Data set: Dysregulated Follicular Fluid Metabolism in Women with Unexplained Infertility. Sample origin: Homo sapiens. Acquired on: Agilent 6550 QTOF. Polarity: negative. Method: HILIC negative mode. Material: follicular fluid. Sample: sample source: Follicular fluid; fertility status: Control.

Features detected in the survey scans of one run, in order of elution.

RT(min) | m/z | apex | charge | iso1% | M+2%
20.46 | 678.991 | 1.2e3 | - | - | -
20.46 | 756.997 | 9.3e2 | - | - | -
20.51 | 692.993 | 1.4e3 | - | - | -
20.51 | 612.983 | 1.3e3 | - | - | -
20.51 | 656.992 | 1.2e3 | - | - | -
20.51 | 628.983 | 1.2e3 | - | - | -
20.51 | 698.998 | 1.2e3 | - | - | -
20.51 | 472.982 | 1.1e3 | - | - | -
20.51 | 674.996 | 1.1e3 | - | - | -
20.51 | 760.998 | 1.1e3 | - | - | -
20.51 | 668.994 | 1.1e3 | - | - | -
20.51 | 736.997 | 1.1e3 | - | - | -
20.51 | 823.004 | 9.3e2 | - | - | -
20.51 | 617.053 | 7.8e2 | - | - | -
20.51 | 195.805 | 7.2e2 | - | - | -
20.55 | 502.985 | 1.6e3 | - | - | -
20.55 | 710.993 | 1.4e3 | - | - | -
20.55 | 654.994 | 1.3e3 | - | - | -
20.55 | 554.987 | 1.3e3 | - | - | -
20.55 | 642.997 | 1.3e3 | - | - | -
20.55 | 800.995 | 1.2e3 | - | - | -
20.55 | 749.001 | 1.2e3 | - | - | -
20.55 | 558.987 | 1.2e3 | - | - | -
20.55 | 772.998 | 1.2e3 | - | - | -
20.55 | 522.977 | 1.2e3 | - | - | -
20.55 | 861.010 | 1.1e3 | - | - | -
20.55 | 602.985 | 1.1e3 | - | - | -
20.55 | 700.998 | 1.1e3 | - | - | -
20.55 | 883.008 | 1.1e3 | - | - | -
20.55 | 506.985 | 1.1e3 | - | - | -
20.55 | 634.992 | 1.1e3 | - | - | -
20.55 | 444.983 | 1.1e3 | - | - | -
20.55 | 807.001 | 1.1e3 | - | - | -
20.55 | 818.999 | 1.1e3 | - | - | -
20.55 | 664.990 | 1.1e3 | - | - | -
20.55 | 670.994 | 1.1e3 | - | - | -
20.55 | 636.991 | 1.0e3 | - | - | -
20.55 | 626.988 | 1.0e3 | - | - | -
20.55 | 608.986 | 1.0e3 | - | - | -
20.55 | 740.995 | 1.0e3 | - | - | -
20.55 | 885.000 | 1.0e3 | - | - | -
20.55 | 568.987 | 9.7e2 | - | - | -
20.55 | 939.001 | 9.6e2 | - | - | -
20.55 | 283.257 | 9.6e2 | - | - | -
20.55 | 318.051 | 8.9e2 | - | - | -
20.55 | 378.979 | 8.9e2 | - | - | -
20.55 | 570.985 | 8.2e2 | - | - | -
20.57 | 422.982 | 1.6e3 | - | - | -
20.57 | 372.983 | 1.5e3 | - | - | -
20.57 | 328.979 | 1.5e3 | - | - | -
20.57 | 532.976 | 1.3e3 | - | - | -
20.57 | 596.983 | 1.3e3 | - | - | -
20.57 | 708.994 | 1.3e3 | - | - | -
20.57 | 508.990 | 1.2e3 | - | - | -
20.57 | 774.999 | 1.2e3 | - | - | -
20.57 | 624.994 | 1.2e3 | - | - | -
20.57 | 788.990 | 1.1e3 | - | - | -
20.57 | 762.998 | 1.1e3 | - | - | -
20.57 | 524.985 | 1.1e3 | - | - | -
20.57 | 821.000 | 1.1e3 | - | - | -
20.57 | 614.985 | 1.1e3 | - | - | -
20.57 | 510.988 | 1.1e3 | - | - | -
20.57 | 630.990 | 1.1e3 | - | - | -
20.57 | 648.995 | 1.1e3 | - | - | -
20.57 | 696.994 | 1.1e3 | - | - | -
20.57 | 797.002 | 1.1e3 | - | - | -
20.57 | 755.002 | 1.0e3 | - | - | -
20.57 | 410.981 | 1.0e3 | - | - | -
20.57 | 428.983 | 1.0e3 | - | - | -
20.57 | 666.991 | 1.0e3 | - | - | -
20.57 | 855.006 | 1.0e3 | - | - | -
20.57 | 873.006 | 9.9e2 | - | - | -
20.57 | 318.056 | 9.6e2 | - | - | -
20.57 | 859.006 | 9.5e2 | - | - | -
20.57 | 764.993 | 9.4e2 | - | - | -
20.57 | 945.003 | 9.4e2 | - | - | -
20.57 | 644.981 | 9.3e2 | - | - | -
20.57 | 955.001 | 9.2e2 | - | - | -
20.57 | 304.979 | 8.0e2 | - | - | -
20.57 | 908.009 | 6.7e2 | - | - | -
20.58 | 356.974 | 1.7e3 | - | - | -
20.58 | 584.989 | 1.4e3 | - | - | -
20.58 | 462.985 | 1.4e3 | - | - | -
20.58 | 598.993 | 1.4e3 | - | - | -
20.58 | 500.975 | 1.4e3 | - | - | -
20.58 | 544.984 | 1.3e3 | - | - | -
20.58 | 556.987 | 1.3e3 | - | - | -
20.58 | 498.980 | 1.3e3 | - | - | -
20.58 | 450.976 | 1.3e3 | - | - | -
20.58 | 494.986 | 1.2e3 | - | - | -
20.58 | 726.995 | 1.2e3 | - | - | -
20.58 | 790.998 | 1.2e3 | - | - | -
20.58 | 618.992 | 1.1e3 | - | - | -
20.58 | 530.988 | 1.1e3 | - | - | -
20.58 | 744.998 | 1.1e3 | - | - | -
20.58 | 562.984 | 1.1e3 | - | - | -
20.58 | 526.989 | 1.1e3 | - | - | -
20.58 | 759.003 | 1.1e3 | - | - | -
20.58 | 592.993 | 1.1e3 | - | - | -
20.58 | 809.002 | 1.1e3 | - | - | -
20.58 | 313.158 | 1.1e3 | - | - | -
20.58 | 707.001 | 1.1e3 | - | - | -
20.58 | 488.976 | 1.1e3 | - | - | -
20.58 | 540.986 | 1.1e3 | - | - | -
20.58 | 682.995 | 1.1e3 | - | - | -
20.58 | 538.987 | 1.1e3 | - | - | -
20.58 | 600.989 | 1.1e3 | - | - | -
20.58 | 594.985 | 1.1e3 | - | - | -
20.58 | 582.984 | 1.0e3 | - | - | -
20.58 | 973.006 | 9.4e2 | - | - | -
20.58 | 536.989 | 9.3e2 | - | - | -
20.58 | 956.997 | 9.1e2 | - | - | -
20.58 | 518.985 | 9.1e2 | - | - | -
20.63 | 546.987 | 1.5e3 | - | - | -
20.63 | 514.983 | 1.4e3 | - | - | -
20.63 | 520.978 | 1.4e3 | - | - | -
20.63 | 566.990 | 1.4e3 | - | - | -
20.63 | 752.993 | 1.3e3 | - | - | -
20.63 | 434.991 | 1.3e3 | - | - | -
20.63 | 512.988 | 1.3e3 | - | - | -
20.63 | 552.987 | 1.3e3 | - | - | -
20.63 | 660.992 | 1.3e3 | - | - | -
20.63 | 560.993 | 1.3e3 | - | - | -
20.63 | 638.995 | 1.3e3 | - | - | -
20.63 | 486.988 | 1.3e3 | - | - | -
20.63 | 580.987 | 1.2e3 | - | - | -
20.63 | 766.996 | 1.2e3 | - | - | -
20.63 | 596.991 | 1.2e3 | - | - | -
20.63 | 622.998 | 1.2e3 | - | - | -
20.63 | 604.988 | 1.2e3 | - | - | -
20.63 | 438.973 | 1.2e3 | - | - | -
20.63 | 412.983 | 1.1e3 | - | - | -
20.63 | 684.996 | 1.1e3 | - | - | -
20.63 | 485.170 | 1.1e3 | - | - | -
20.63 | 702.997 | 1.1e3 | - | - | -
20.63 | 528.988 | 1.1e3 | - | - | -
20.63 | 730.994 | 1.1e3 | - | - | -
20.63 | 676.990 | 1.1e3 | - | - | -
20.63 | 728.996 | 1.1e3 | - | - | -
20.63 | 418.973 | 1.0e3 | - | - | -
20.63 | 770.996 | 1.0e3 | - | - | -
20.63 | 444.990 | 1.0e3 | - | - | -
20.63 | 662.996 | 1.0e3 | - | - | -
20.63 | 800.016 | 9.9e2 | - | - | -
20.63 | 822.996 | 9.6e2 | - | - | -
20.63 | 778.998 | 9.3e2 | - | - | -
20.63 | 490.980 | 8.9e2 | - | - | -
20.63 | 468.983 | 8.1e2 | - | - | -
20.68 | 496.988 | 1.5e3 | - | - | -
20.68 | 414.989 | 1.4e3 | - | - | -
20.68 | 430.985 | 1.4e3 | - | - | -
20.68 | 504.984 | 1.4e3 | - | - | -
20.68 | 925.009 | 1.3e3 | - | - | -
20.68 | 446.987 | 1.3e3 | - | - | -
20.68 | 576.990 | 1.3e3 | - | - | -
20.68 | 564.979 | 1.3e3 | - | - | -
20.68 | 466.991 | 1.3e3 | - | - | -
20.68 | 757.001 | 1.2e3 | - | - | -
20.68 | 720.993 | 1.2e3 | - | - | -
20.68 | 827.007 | 1.2e3 | 1 | 72 | -
20.68 | 640.990 | 1.2e3 | - | - | -
20.68 | 398.982 | 1.1e3 | - | - | -
20.68 | 558.992 | 1.1e3 | - | - | -
20.68 | 418.068 | 1.1e3 | - | - | -
20.68 | 492.989 | 1.1e3 | - | - | -
20.68 | 742.992 | 1.1e3 | - | - | -
20.68 | 765.000 | 1.0e3 | - | - | -
20.68 | 836.997 | 9.9e2 | - | - | -
20.68 | 476.989 | 9.6e2 | - | - | -
20.68 | 550.990 | 9.5e2 | - | - | -
20.68 | 632.989 | 8.3e2 | - | - | -
20.73 | 348.985 | 1.7e3 | - | - | -
20.73 | 366.977 | 1.6e3 | - | - | -
20.73 | 352.987 | 1.5e3 | - | - | -
20.73 | 480.982 | 1.5e3 | - | - | -
20.73 | 432.984 | 1.4e3 | - | - | -
20.73 | 330.982 | 1.3e3 | - | - | -
20.73 | 658.991 | 1.2e3 | - | - | -
20.73 | 690.993 | 1.2e3 | - | - | -
20.73 | 967.016 | 1.2e3 | - | - | -
20.73 | 722.996 | 1.1e3 | - | - | -
20.73 | 716.998 | 1.1e3 | - | - | -
20.73 | 989.018 | 1.1e3 | - | - | -
20.73 | 751.001 | 1.1e3 | - | - | -
20.73 | 590.989 | 1.1e3 | - | - | -
20.73 | 875.005 | 1.1e3 | - | - | -
20.73 | 881.009 | 1.1e3 | - | - | -
20.73 | 650.997 | 1.0e3 | - | - | -
20.73 | 392.986 | 9.6e2 | - | - | -
20.73 | 364.992 | 9.5e2 | - | - | -
20.73 | 889.003 | 9.5e2 | - | - | -
20.73 | 428.118 | 9.2e2 | - | - | -
20.73 | 458.988 | 9.1e2 | - | - | -
20.73 | 296.974 | 8.8e2 | - | - | -
20.73 | 995.005 | 8.2e2 | - | - | -
20.73 | 694.002 | 7.1e2 | - | - | -
20.75 | 320.989 | 1.6e3 | - | - | -
20.75 | 340.979 | 1.5e3 | - | - | -
20.75 | 534.986 | 1.3e3 | - | - | -
20.75 | 284.976 | 1.2e3 | - | - | -
